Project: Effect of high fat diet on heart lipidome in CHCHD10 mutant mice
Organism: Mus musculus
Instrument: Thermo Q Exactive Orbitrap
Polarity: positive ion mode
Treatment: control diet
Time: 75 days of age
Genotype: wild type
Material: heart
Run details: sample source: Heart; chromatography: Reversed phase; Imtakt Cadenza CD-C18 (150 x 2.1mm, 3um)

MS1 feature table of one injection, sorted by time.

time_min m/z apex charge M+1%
22.40 830.6622 2.5e6 1 50
22.40 904.7588 2.0e6 1 67
22.40 621.4868 1.6e6 1 48
22.40 680.6182 1.1e6 1 55
22.40 794.6870 8.7e5 1 55
22.40 654.6035 7.3e5 1 55
22.40 1014.7865 5.5e5 1 57
22.40 878.7434 4.7e5 - -
22.40 671.5038 3.5e5 1 60
22.40 392.2873 3.5e5 - -
22.40 988.8517 2.4e5 - -
22.42 577.5188 2.0e6 1 39
22.42 651.6472 1.8e6 1 21
22.42 930.7747 1.3e6 1 63
22.42 812.6962 9.6e5 - -
22.42 698.6078 8.7e5 1 59
22.42 676.6583 8.2e5 1 41
22.42 1032.8014 7.0e5 - -
22.42 674.6068 5.9e5 1 41
22.42 879.7444 5.5e5 - -
22.42 695.0105 2.7e5 - -
22.42 1040.8030 2.5e5 - -
22.44 644.6339 2.1e6 1 52
22.44 648.6059 1.6e6 - -
22.44 1030.8014 1.6e6 - -
22.44 1004.7876 1.2e6 1 53
22.44 385.2730 7.1e5 - -
22.44 856.7161 6.7e5 1 61
22.44 860.7068 5.8e5 1 56
22.44 838.6710 5.1e5 1 53
22.44 620.5742 3.8e5 - -
22.44 759.5723 3.4e5 - -
22.44 889.7677 3.1e5 - -
22.44 917.7112 3.1e5 - -
22.44 840.6832 3.0e5 - -
22.46 709.6128 3.2e6 1 50
22.46 614.5730 3.0e6 - -
22.46 841.6799 2.7e6 1 73
22.46 835.5999 2.3e6 1 57
22.46 819.6248 2.0e6 1 64
22.46 744.6463 9.8e5 1 51
22.46 886.7233 6.1e5 1 73
22.46 898.4975 3.9e5 - -
22.46 706.6329 3.2e5 - -
22.46 646.6126 2.5e5 - -
22.48 613.5701 3.8e6 - -
22.48 726.6385 3.7e6 1 49
22.48 668.6538 3.0e6 1 59
22.48 662.6434 2.9e6 1 48
22.48 625.6321 1.7e6 1 23
22.48 870.6951 6.0e5 - -
22.48 784.6649 4.0e5 - -
22.48 840.7262 4.0e5 - -
22.48 650.6105 3.9e5 - -
22.48 564.4284 3.1e5 - -
22.48 290.2686 2.7e5 - -
22.48 531.4923 2.6e5 - -
22.48 714.5856 2.5e5 - -
22.50 737.7479 3.0e6 1 50
22.50 723.7321 2.9e6 1 59
22.50 680.6646 1.6e6 1 61
22.50 694.6815 1.3e6 1 42
22.50 1031.8062 1.1e6 - -
22.50 658.6107 8.4e5 - -
22.50 1056.8187 8.4e5 1 83
22.50 691.6023 5.3e5 - -
22.50 663.9481 4.9e5 - -
22.50 742.6314 4.7e5 - -
22.50 823.7149 4.5e5 - -
22.50 698.6639 4.2e5 - -
22.50 739.0536 3.7e5 - -
22.50 825.4843 3.3e5 - -
22.50 619.5664 3.2e5 - -
22.50 665.5122 2.9e5 - -
22.50 735.0631 2.7e5 - -
22.50 386.2767 2.7e5 - -
22.50 915.7801 2.7e5 - -
22.52 600.6046 8.5e5 1 58
22.52 695.5022 5.4e5 - -
22.52 881.4725 4.8e5 1 65
22.52 264.2679 3.4e5 - -
22.52 676.9998 3.0e5 - -
22.52 853.7275 2.6e5 - -
22.54 700.6231 4.2e6 1 39
22.54 673.5174 1.6e6 1 54
22.54 1058.8128 1.4e6 1 62
22.54 665.5866 7.2e5 - -
22.54 908.7897 5.0e5 1 64
22.54 1075.8394 4.1e5 - -
22.54 411.3979 2.4e5 - -
22.56 682.5973 3.8e6 - -
22.56 547.4719 3.2e6 1 42
22.56 708.6120 2.9e6 - -
22.56 656.5812 2.0e6 - -
22.56 659.5940 9.1e5 - -
22.56 734.6300 8.5e5 1 42
22.56 781.6128 5.8e5 - -
22.56 720.6869 5.7e5 - -
22.56 676.6223 5.6e5 - -
22.56 858.7236 5.5e5 1 59
22.56 1078.8182 5.3e5 1 94
22.56 914.7783 3.8e5 - -
22.56 684.6317 3.6e5 - -
22.56 930.7230 3.3e5 - -
22.56 570.4570 2.5e5 - -
22.56 684.2001 2.3e5 - -
22.58 832.7138 8.9e5 1 52
22.58 916.7060 5.0e5 - -
22.58 782.6145 4.7e5 - -
22.58 1007.7882 2.7e5 - -
22.60 621.6290 1.7e6 1 28
22.60 851.4807 1.3e6 1 36
22.60 1055.2951 1.0e6 1 86
22.60 603.5157 9.7e5 - -
22.60 934.8043 8.1e5 - -
22.60 1054.2947 7.4e5 - -
22.60 782.6844 3.8e5 - -
22.60 415.2106 2.7e5 - -
22.62 833.4713 2.4e6 1 54
22.62 617.5126 2.3e6 1 51
22.62 850.4984 1.8e6 - -
22.62 1169.7384 1.2e6 1 74
22.62 1187.7501 6.0e5 - -
22.62 1000.7711 4.2e5 1 58
22.62 882.7173 2.9e5 - -
22.62 960.8190 2.5e5 - -
22.62 395.3517 2.4e5 - -
22.64 760.5847 1.4e6 - -
22.64 754.6504 9.8e5 1 68
22.64 807.5725 6.9e5 - -
22.64 758.5679 5.5e5 - -
22.64 783.5722 4.9e5 - -
22.64 367.3205 4.5e5 1 24
22.64 660.6010 4.3e5 - -
22.64 572.5245 3.2e5 - -
22.64 895.7388 2.8e5 - -
22.64 690.6742 2.7e5 - -
22.66 781.4579 3.3e6 1 38
22.66 337.2732 2.8e6 1 25
22.66 810.6002 1.9e6 1 51
22.66 786.5996 8.3e5 1 58
22.66 808.5805 5.8e5 - -
22.66 784.5817 4.3e5 - -
22.66 734.5688 4.2e5 - -
22.66 762.5963 2.8e5 - -
22.68 634.5407 1.8e6 1 46
22.68 341.3046 1.5e6 1 24
22.68 874.7222 1.3e6 1 59
22.68 633.5806 1.1e6 1 45
22.68 676.6583 9.0e5 1 41
22.68 900.7407 7.8e5 1 42
22.68 808.7028 5.2e5 1 67
22.68 1034.8174 4.7e5 1 53
22.68 667.6020 4.5e5 - -
22.68 658.6469 3.9e5 1 64
22.68 1188.7534 3.2e5 - -
22.68 369.3361 3.2e5 - -
22.68 1027.7885 3.2e5 - -
22.68 1180.9109 2.5e5 1 100
22.68 536.5750 2.5e5 - -
22.70 607.5645 4.2e6 1 42
22.70 685.6111 1.7e6 1 44
22.70 720.6499 1.4e6 1 47
22.70 1044.7976 1.3e6 1 69
22.70 702.6377 1.1e6 1 47
22.70 816.7045 6.8e5 - -
22.70 370.4042 6.5e5 1 33
22.70 712.6821 5.5e5 1 49
22.70 620.7069 5.2e5 1 52
22.70 759.6349 3.7e5 - -
22.70 595.5840 2.5e5 - -
22.70 748.7899 2.5e5 - -
22.70 676.5376 2.4e5 - -
22.70 387.2886 2.3e5 - -
22.70 561.4877 2.3e5 - -
22.72 682.6701 7.2e5 1 41
22.72 639.6492 5.1e5 - -
22.72 383.3301 3.8e5 - -
22.72 870.7285 3.4e5 - -
22.72 798.6795 3.3e5 - -
22.72 785.6489 3.3e5 - -
22.72 643.5288 3.0e5 - -
22.72 811.6617 2.3e5 - -
22.72 310.3101 2.3e5 - -
22.73 587.5041 1.3e6 1 41
22.73 609.5815 9.3e5 1 49
22.73 591.5704 7.5e5 1 48
22.73 565.5547 6.1e5 - -
22.73 935.8086 4.9e5 1 36
22.73 654.6217 4.7e5 - -
22.73 583.5670 4.6e5 - -
22.73 615.6256 4.5e5 - -
22.73 1014.7870 4.2e5 1 92
22.73 859.4874 4.1e5 - -
22.73 909.7916 2.9e5 - -
22.73 264.2681 2.8e5 - -
22.73 1042.8179 2.4e5 - -
22.73 832.2391 2.3e5 - -
22.75 651.5323 2.4e6 1 49
22.75 737.7479 2.0e6 1 54
22.75 751.7643 1.9e6 1 51
22.75 694.6812 1.4e6 1 45
22.75 708.6973 1.3e6 1 51
22.75 661.6116 1.0e6 1 64
22.75 608.6327 9.6e5 1 43
22.75 723.7318 9.0e5 - -
22.75 855.7433 6.3e5 1 51
22.75 886.7483 6.3e5 1 67
22.75 916.7954 6.3e5 1 58
22.75 614.6225 6.3e5 - -
22.75 912.7628 5.0e5 - -
22.75 675.5342 4.9e5 - -
22.75 837.7309 4.4e5 - -
22.75 672.6257 4.0e5 - -
22.75 613.5177 3.8e5 - -
22.75 864.8723 2.9e5 1 64
22.75 512.4161 2.6e5 - -
22.75 775.2736 2.2e5 - -
22.77 1032.8206 1.4e6 1 64
22.77 678.6392 5.4e5 1 49
22.77 881.7576 4.0e5 1 85
22.77 696.6133 3.7e5 - -
22.77 848.6299 3.3e5 - -
22.77 670.5970 2.3e5 - -
22.79 1128.3147 8.9e5 1 109
22.79 698.6462 6.6e5 1 46
22.79 884.7329 4.5e5 1 59
22.79 834.7172 4.4e5 1 66
22.79 760.6431 4.0e5 1 64
22.79 652.6236 3.9e5 1 50
22.79 634.7228 3.1e5 - -
22.79 797.7041 3.0e5 - -
22.79 1059.8312 2.5e5 - -
22.79 997.7811 2.2e5 - -
22.79 764.5210 2.1e5 - -
22.81 872.7104 3.7e6 1 58
22.81 635.5956 1.2e6 1 44
22.81 617.5842 6.9e5 1 38
22.81 944.7384 5.0e5 1 66
22.81 864.7639 4.7e5 - -
22.81 746.6633 3.9e5 1 56
22.81 907.7766 3.8e5 - -
22.81 819.5295 3.7e5 - -
22.81 809.5842 2.9e5 - -
22.83 932.7891 8.3e5 1 64
22.83 835.4861 7.6e5 1 43
22.83 1171.7529 4.6e5 1 61
22.83 786.6594 4.5e5 - -
22.83 1020.7982 4.5e5 1 71
22.83 683.6369 2.9e5 - -
22.83 1056.8278 2.7e5 - -
22.83 732.6141 2.5e5 - -
22.85 339.2889 8.1e5 1 25
22.85 708.6487 6.4e5 1 45
22.85 636.5548 5.7e5 - -
22.85 852.5163 5.1e5 - -
22.85 1054.8189 4.5e5 - -
22.85 607.5073 4.5e5 1 34
22.85 1060.8287 3.0e5 - -
22.85 837.6794 2.2e5 - -
22.87 1028.8024 1.1e6 1 67
22.87 891.7839 6.4e5 - -
22.87 704.6899 5.7e5 1 39
22.87 661.9504 4.5e5 - -
22.87 910.7483 3.8e5 1 67
22.87 565.5665 3.7e5 - -
22.89 828.6493 2.7e6 1 64
22.89 794.6191 9.5e5 - -
22.89 1058.8129 7.9e5 - -
22.89 682.6345 5.5e5 - -
22.89 726.6957 4.5e5 1 57
22.89 772.6807 3.3e5 - -
22.89 619.5273 2.9e5 - -
22.89 738.0577 2.8e5 - -
22.89 958.7543 2.8e5 - -
22.89 694.6704 2.8e5 - -
22.89 647.5963 2.4e5 - -
22.89 821.8503 2.2e5 - -
22.89 748.5260 2.2e5 - -
22.91 871.7346 8.8e5 - -
22.91 860.7324 5.7e5 - -
22.91 853.5179 4.2e5 - -
22.91 699.5942 3.9e5 - -
22.91 1055.8214 3.0e5 - -
22.91 836.6753 3.0e5 - -
22.91 820.8457 2.6e5 - -
22.91 936.9304 2.3e5 - -
22.91 845.7219 2.3e5 - -
22.91 536.1653 2.2e5 - -
22.93 664.6596 3.3e6 1 45
22.93 646.6485 2.1e6 1 50
22.93 754.6699 2.1e6 1 48
22.93 653.6625 1.2e6 1 24
22.93 713.6425 8.4e5 1 36
22.93 662.9469 7.8e5 - -
22.93 866.7782 6.0e5 1 60
22.93 1182.9255 4.5e5 1 92
22.93 660.9511 4.3e5 - -
22.93 526.4301 3.2e5 - -
22.93 654.5519 2.8e5 - -
22.93 793.6127 2.6e5 - -
22.93 550.4902 2.5e5 - -
22.93 677.5475 2.5e5 - -
22.93 438.3784 2.2e5 - -
22.93 820.7372 2.2e5 - -
22.95 1068.3482 3.9e6 1 100
22.95 736.6439 3.1e6 - -
22.95 737.6457 2.8e6 1 39
22.95 684.6128 2.7e6 - -
22.95 892.7171 2.2e6 1 71
22.95 696.6856 1.1e6 1 44
22.95 615.5342 8.4e5 - -
22.95 782.6439 6.1e5 1 60
22.95 730.6688 5.8e5 - -
22.95 1004.8037 4.7e5 1 74
22.95 810.6592 3.4e5 - -
22.95 920.8203 3.0e5 - -
22.95 584.5608 2.9e5 - -
22.95 780.7087 2.9e5 - -
22.95 794.7215 2.8e5 1 63
22.95 936.8195 2.8e5 - -
22.97 728.6536 1.2e6 1 61
22.97 825.6753 7.3e5 - -
22.97 704.6550 4.9e5 - -
22.97 622.6490 4.7e5 - -
22.97 385.2732 4.5e5 - -
22.97 637.5580 2.6e5 - -
22.97 883.7728 2.5e5 - -
22.97 959.8441 2.5e5 - -
22.97 735.0623 2.5e5 - -
22.97 339.3448 2.2e5 - -
22.97 806.7235 2.1e5 - -
22.99 762.6598 1.5e6 1 44
22.99 918.8107 1.1e6 - -
22.99 687.6264 1.1e6 1 37
22.99 549.4873 6.5e5 - -
22.99 653.5479 6.0e5 - -
22.99 1187.7489 5.1e5 1 58
22.99 784.6590 5.1e5 - -
22.99 269.2260 4.8e5 - -
22.99 972.8573 3.5e5 - -
22.99 1035.8154 2.8e5 - -
22.99 996.8522 2.7e5 - -
22.99 843.7072 2.4e5 - -
23.01 576.5067 2.4e6 - -
23.01 722.6641 2.3e6 1 42
23.01 1042.8193 2.2e6 1 73
23.01 888.7647 1.8e6 1 79
23.01 914.7801 1.0e6 - -
23.01 862.7475 9.8e5 1 52
23.01 836.7310 8.3e5 1 54
23.01 810.7176 5.0e5 - -
23.03 809.4902 3.2e6 - -
23.03 892.7948 1.5e6 1 68
23.03 636.7013 9.8e5 - -
23.03 605.5391 7.6e5 - -
23.03 768.5530 7.4e5 - -
23.05 395.3666 2.7e6 1 28
23.05 521.3619 2.5e6 1 46
23.05 263.1275 1.4e6 - -
23.05 950.7324 1.3e6 - -
23.05 696.6493 1.2e6 - -
23.05 919.8137 1.1e6 - -
23.05 423.2883 5.9e5 - -
23.07 838.6682 4.0e6 - -
23.07 507.3464 3.8e6 1 44
23.07 833.5838 3.8e6 1 59
23.07 1143.3654 2.8e6 1 95
23.07 617.4550 2.7e6 1 63
23.07 341.3198 2.7e6 - -
23.07 477.4452 2.5e6 - -
23.07 585.5392 2.4e6 1 20
23.07 589.4246 2.4e6 - -
23.07 453.2995 2.0e6 1 25
23.07 796.5689 2.0e6 - -
23.07 259.2417 1.8e6 - -
23.07 532.4109 1.5e6 - -
23.07 271.2417 1.5e6 - -
23.07 299.2730 1.4e6 - -
23.07 285.2573 9.1e5 - -
23.07 449.3047 6.1e5 - -
23.09 631.4710 3.9e6 1 37
23.09 599.5532 3.8e6 1 56
23.09 727.5653 3.5e6 1 74
23.09 387.2525 3.3e6 1 19
23.09 685.5193 3.2e6 1 64
23.09 495.3464 3.1e6 - -
23.09 823.6572 3.0e6 1 40
23.09 796.7078 2.9e6 - -
23.09 439.2840 2.8e6 - -
23.09 481.3308 2.6e6 - -
23.09 549.3931 2.5e6 1 48
23.09 409.3824 2.3e6 - -
23.09 563.4093 2.3e6 1 28
23.09 1142.3659 2.1e6 - -
23.09 781.6121 2.0e6 1 31
23.09 657.4871 1.9e6 - -
23.09 427.2840 1.7e6 1 24
23.09 496.3501 1.7e6 - -
23.09 478.4484 1.7e6 - -
